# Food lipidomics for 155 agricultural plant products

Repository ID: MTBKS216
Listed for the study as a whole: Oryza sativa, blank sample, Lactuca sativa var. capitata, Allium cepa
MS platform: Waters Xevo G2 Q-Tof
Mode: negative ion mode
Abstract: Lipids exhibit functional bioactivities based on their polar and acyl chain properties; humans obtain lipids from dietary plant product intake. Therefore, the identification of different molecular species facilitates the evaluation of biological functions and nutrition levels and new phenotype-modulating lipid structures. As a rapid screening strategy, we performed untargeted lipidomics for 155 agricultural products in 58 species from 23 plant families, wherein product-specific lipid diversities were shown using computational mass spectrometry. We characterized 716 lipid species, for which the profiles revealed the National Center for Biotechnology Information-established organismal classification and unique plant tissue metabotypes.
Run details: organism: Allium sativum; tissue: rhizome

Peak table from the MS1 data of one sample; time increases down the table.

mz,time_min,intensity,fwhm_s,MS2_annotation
132.868,0.41,5.6e2,4,
180.921,0.41,9.8e2,1,
176.844,0.44,7.2e2,4,
109.039,0.45,6.2e2,2,
143.868,0.48,5.3e2,2,
176.842,0.51,8.7e2,4,
219.845,0.54,5.5e2,4,
320.714,0.54,5.9e2,1,
187.859,0.61,6.7e2,7,
322.716,0.66,5.2e2,1,
197.799,0.66,6.7e2,1,
180.840,0.69,9.8e2,7,
195.811,0.70,7.7e2,2,
219.847,0.70,6.5e2,7,
162.841,0.71,5.3e2,7,
187.860,0.73,7.7e2,4,
210.952,0.78,6.6e2,2,
178.840,0.80,1.2e3,1,
187.857,0.81,8.1e2,3,
220.845,0.82,5.2e2,2,
199.797,0.84,5.1e2,1,
214.879,0.86,7.9e2,2,
263.885,0.87,5.2e2,2,
197.809,0.88,5.9e2,2,
187.862,0.88,5.4e2,2,
221.843,0.89,6.6e2,4,
109.038,0.94,6.8e2,2,
187.862,0.95,6.2e2,4,
221.841,0.95,5.7e2,8,
168.887,0.96,5.4e2,4,
180.841,0.97,6.3e2,3,
134.867,1.00,5.1e2,2,
219.845,1.01,7.6e2,10,
189.858,1.06,5.8e2,1,
255.818,1.08,5.9e2,2,
195.810,1.09,5.1e2,4,
219.848,1.09,6.0e2,3,
176.843,1.10,1.1e3,14,
197.807,1.10,5.4e2,5,
221.840,1.12,7.4e2,3,
178.841,1.12,1.4e3,6,
219.843,1.12,5.5e2,2,
187.859,1.13,6.7e2,2,
219.846,1.17,6.4e2,2,
178.843,1.21,1.3e3,7,
176.844,1.22,9.4e2,3,
180.840,1.22,8.2e2,19,
320.718,1.22,5.1e2,2,
176.843,1.27,1.1e3,12,
221.839,1.27,6.9e2,3,
221.841,1.37,7.2e2,6,
187.860,1.40,6.0e2,3,
162.841,1.46,5.9e2,6,
180.843,1.51,7.8e2,3,
109.041,1.51,5.7e2,5,
325.186,1.53,5.6e2,6,
180.838,1.55,7.4e2,3,
180.841,1.58,5.8e2,4,
187.862,1.59,5.3e2,2,
195.810,1.61,5.8e2,2,
564.331,1.61,5.3e2,4,
214.882,1.63,5.3e2,1,
197.807,1.64,6.0e2,5,
221.843,1.64,6.3e2,11,
182.840,1.65,5.2e2,2,
180.839,1.65,1.2e3,5,
178.842,1.66,1.9e3,58,
176.843,1.69,1.0e3,15,
197.810,1.69,7.0e2,3,
564.332,1.70,1.0e3,5,
160.841,1.71,5.6e2,2,
476.281,1.73,2.0e3,4,
219.846,1.75,1.1e3,6,
197.808,1.75,8.4e2,4,
109.041,1.76,7.1e2,3,
180.835,1.78,8.6e2,2,
187.862,1.78,5.2e2,5,
339.199,1.79,5.2e2,4,
485.282,1.81,1.0e4,4,
109.042,1.90,6.9e2,2,
195.810,1.90,5.4e2,5,
452.278,1.93,2.9e3,4,
176.844,1.93,1.0e3,7,
540.329,1.95,1.1e3,2,
453.280,1.95,6.2e2,4,
221.845,1.95,6.2e2,3,
221.841,1.95,6.2e2,4,
180.838,1.95,7.8e2,14,
257.821,1.95,5.2e2,8,
180.840,2.00,8.0e2,6,
322.718,2.00,5.6e2,2,
221.842,2.05,6.5e2,7,
221.845,2.09,5.9e2,2,
197.808,2.09,7.1e2,8,
180.840,2.11,6.5e2,5,
627.359,2.17,8.4e2,6,
600.331,2.17,5.5e2,7,
610.370,2.18,1.3e4,5,
550.347,2.18,1.7e3,5,
600.347,2.20,6.8e2,3,
219.849,2.23,7.3e2,4,
221.839,2.25,8.1e2,2,
322.715,2.25,5.1e2,2,
109.041,2.27,5.9e2,3,
219.847,2.28,1.2e3,13,
180.841,2.29,8.9e2,11,
178.844,2.29,1.6e3,2,
197.808,2.30,6.2e2,2,
195.811,2.31,7.2e2,3,
176.844,2.32,1.4e3,22,
221.844,2.32,1.0e3,6,
109.041,2.33,5.0e2,2,
255.821,2.35,6.0e2,5,
109.043,2.41,5.5e2,4,
197.811,2.41,6.1e2,4,
320.718,2.43,5.2e2,9,
180.841,2.44,6.9e2,3,
197.808,2.48,7.6e2,7,
178.842,2.49,1.9e3,45,
109.041,2.49,6.5e2,2,
221.843,2.51,7.1e2,15,
219.846,2.54,1.0e3,5,
180.839,2.57,8.9e2,8,
197.811,2.62,6.8e2,3,
100.933,2.62,6.9e2,2,
195.812,2.66,6.5e2,6,
197.808,2.67,6.9e2,2,
279.233,2.69,1.5e3,3,
180.840,2.69,8.2e2,6,
158.976,2.72,5.0e2,2,
219.846,2.74,1.5e3,9,
100.933,2.79,6.0e2,4,
320.717,2.80,5.2e2,3,
261.898,2.82,5.0e2,2,
180.840,2.83,1.0e3,6,
176.844,2.83,1.1e3,4,
195.811,2.85,5.5e2,8,
255.825,2.88,5.2e2,2,
197.809,2.88,5.9e2,7,
255.233,2.89,1.2e3,3,
180.838,2.90,7.4e2,2,
100.932,2.90,7.6e2,2,
255.822,2.91,7.6e2,1,
257.817,2.93,5.4e2,4,
178.844,2.95,1.4e3,4,
219.845,3.01,9.2e2,2,
221.841,3.04,8.9e2,4,
197.810,3.12,6.8e2,2,
221.843,3.12,5.0e2,2,
178.843,3.13,1.8e3,19,
219.847,3.16,1.3e3,2,
195.812,3.17,6.6e2,4,
221.844,3.17,5.4e2,4,
320.719,3.17,5.1e2,2,
197.809,3.20,8.1e2,6,
197.804,3.22,7.6e2,2,
221.843,3.24,5.8e2,9,
607.419,3.27,1.7e3,3,
219.846,3.27,1.0e3,13,
176.843,3.27,1.1e3,12,
180.838,3.28,8.0e2,5,
197.809,3.30,9.3e2,7,
283.266,3.34,1.7e3,3,
839.505,3.37,8.2e2,3,
611.407,3.39,2.1e3,5,
621.438,3.40,1.1e4,4,
855.511,3.41,1.1e3,4,
176.844,3.43,1.1e3,11,
100.933,3.44,9.3e2,2,
878.513,3.44,5.6e2,2,
730.517,3.45,9.9e2,3,
747.499,3.46,8.1e2,3,
730.509,3.46,9.3e2,3,
721.483,3.46,5.2e2,3,
195.810,3.47,5.9e2,2,
178.842,3.47,1.6e3,12,
684.512,3.47,6.8e2,3,
109.041,3.48,5.3e2,10,
738.510,3.49,5.4e3,3,
176.840,3.50,9.2e2,2,
767.486,3.50,9.6e2,3,
158.977,3.50,5.8e2,3,
195.814,3.51,7.8e2,3,
815.501,3.51,1.8e3,3,
981.582,3.52,5.5e3,3,
998.572,3.52,1.5e3,4,
971.553,3.52,1.1e3,5,
831.504,3.54,1.0e4,4,PI 34:3; C43H77O13P [M-H]-
929.475,3.55,5.6e2,3,
841.517,3.56,1.3e3,2,
180.841,3.56,8.6e2,14,
859.525,3.57,9.1e2,4,
195.810,3.57,5.4e2,3,
820.510,3.57,5.1e2,4,
857.520,3.58,7.8e3,3,PI 36:4; C45H79O13P [M-H]-
178.842,3.60,1.9e3,18,
855.515,3.60,6.6e2,2,
355.322,3.60,3.4e3,4,
176.843,3.61,1.2e3,8,
761.520,3.61,7.3e2,4,
